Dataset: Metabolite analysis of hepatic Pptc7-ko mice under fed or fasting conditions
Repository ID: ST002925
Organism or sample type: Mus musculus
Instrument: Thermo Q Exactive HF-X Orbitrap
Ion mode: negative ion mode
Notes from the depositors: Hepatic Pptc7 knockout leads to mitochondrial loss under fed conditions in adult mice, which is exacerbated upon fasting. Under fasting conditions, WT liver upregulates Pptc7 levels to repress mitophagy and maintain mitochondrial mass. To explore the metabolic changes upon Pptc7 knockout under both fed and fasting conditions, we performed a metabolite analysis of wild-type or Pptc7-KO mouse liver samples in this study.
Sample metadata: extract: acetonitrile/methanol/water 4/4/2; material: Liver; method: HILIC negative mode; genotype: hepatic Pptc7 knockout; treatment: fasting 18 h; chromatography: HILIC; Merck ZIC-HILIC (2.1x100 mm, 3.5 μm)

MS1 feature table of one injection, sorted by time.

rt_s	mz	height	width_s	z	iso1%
109	241.9409	9.7e5	6	-	-
110	100.0031	9.4e5	9	-	-
111	72.9921	2.2e6	10	-	-
111	79.9564	1.4e6	21	-	-
112	158.9668	7.1e5	3	-	-
113	455.2656	1.5e6	13	1	37
114	596.2884	3.5e6	29	1	30
114	457.2812	1.9e6	17	1	24
114	765.5276	1.7e6	38	-	-
114	513.5302	9.8e5	21	-	-
114	286.0418	7.0e5	51	-	-
114	791.5436	1.6e6	42	-	-
114	554.3159	7.8e5	13	-	-
114	165.0551	7.4e5	14	-	-
115	91.0292	1.1e6	8	-	-
115	145.0499	1.4e6	5	-	-
116	143.0706	8.7e5	9	-	-
116	85.0034	2.2e6	20	-	-
116	159.1020	1.7e6	8	-	-
117	151.0394	7.4e5	13	-	-
117	113.0235	6.7e5	9	-	-
117	351.2183	6.1e6	11	1	22
117	180.0330	2.8e6	10	-	-
117	124.0065	2.7e6	30	-	-
118	517.2848	2.5e6	19	-	-
118	768.5474	1.2e6	34	-	-
118	473.2828	6.6e5	33	-	-
118	208.0647	1.1e6	16	-	-
118	500.2679	7.0e5	9	-	-
119	244.1376	1.6e6	12	-	-
120	209.0452	8.3e5	29	-	-
120	197.0424	1.7e6	20	-	-
120	335.2230	6.4e5	6	-	-
121	151.0605	2.6e6	13	-	-
122	137.9858	2.6e6	22	-	-
122	80.9159	7.6e5	20	-	-
123	254.1763	1.2e6	10	-	-
123	103.0028	6.5e5	7	-	-
124	84.9502	3.9e6	3	-	-
124	555.2729	1.5e6	10	-	-
124	313.1294	6.4e5	19	-	-
124	886.5544	5.5e6	21	1	37
124	349.2022	3.0e6	9	1	26
124	857.5197	1.3e6	18	-	-
124	202.0329	9.5e5	14	-	-
125	507.2731	1.6e6	8	1	28
125	509.2895	1.2e6	7	1	31
125	345.1708	9.9e5	6	-	-
125	129.0549	4.7e6	18	1	7
125	91.0292	1.1e6	15	-	-
125	150.0012	7.6e5	12	-	-
126	291.0211	1.6e6	14	-	-
126	256.1918	1.5e6	12	-	-
126	407.2806	9.9e5	16	1	22
126	858.5225	7.4e5	22	1	63
126	199.0584	1.2e6	20	-	-
127	213.0433	1.4e6	13	-	-
128	71.0492	1.0e6	16	-	-
128	384.1528	1.4e6	14	1	19
128	114.9332	1.2e6	26	-	-
128	811.5335	9.4e5	21	-	-
128	883.5350	8.0e5	15	1	67
128	226.1446	7.5e5	13	-	-
130	99.0078	3.8e6	24	-	-
131	135.9702	3.6e6	93	-	-
131	134.8938	9.8e5	8	-	-
131	346.0633	7.1e5	14	-	-
131	84.9502	4.9e6	64	-	-
131	117.9278	2.5e6	26	-	-
131	128.0167	2.0e6	17	-	-
131	232.6944	1.5e6	11	-	-
131	228.1603	1.3e6	13	-	-
131	362.2057	1.2e6	11	-	-
131	233.1526	7.7e5	11	-	-
131	292.5671	6.6e5	9	-	-
132	194.9055	9.0e5	10	-	-
132	137.0349	8.7e5	19	-	-
132	85.0285	6.6e5	24	-	-
132	314.8956	6.4e5	12	-	-
133	361.2022	6.3e6	9	-	-
133	738.5089	5.4e6	31	1	53
133	764.5228	4.9e6	35	-	-
133	714.5090	4.6e6	32	1	41
133	740.5241	3.7e6	32	1	45
133	790.5400	3.5e6	38	-	-
133	742.5401	2.8e6	22	1	40
133	379.2129	2.7e6	15	-	-
133	788.5243	2.7e6	38	1	58
133	512.8389	2.6e6	25	-	-
133	810.5305	2.1e6	25	-	-
133	619.2899	1.9e6	14	1	27
133	313.8980	1.7e6	18	-	-
133	834.5299	1.6e6	37	1	53
133	530.2796	1.5e6	23	-	-
133	431.8350	1.4e6	8	-	-
133	139.0063	1.3e6	6	-	-
133	599.3207	1.2e6	14	-	-
133	434.8069	1.2e6	31	-	-
133	365.2334	1.1e6	26	-	-
133	429.1980	8.0e5	14	-	-
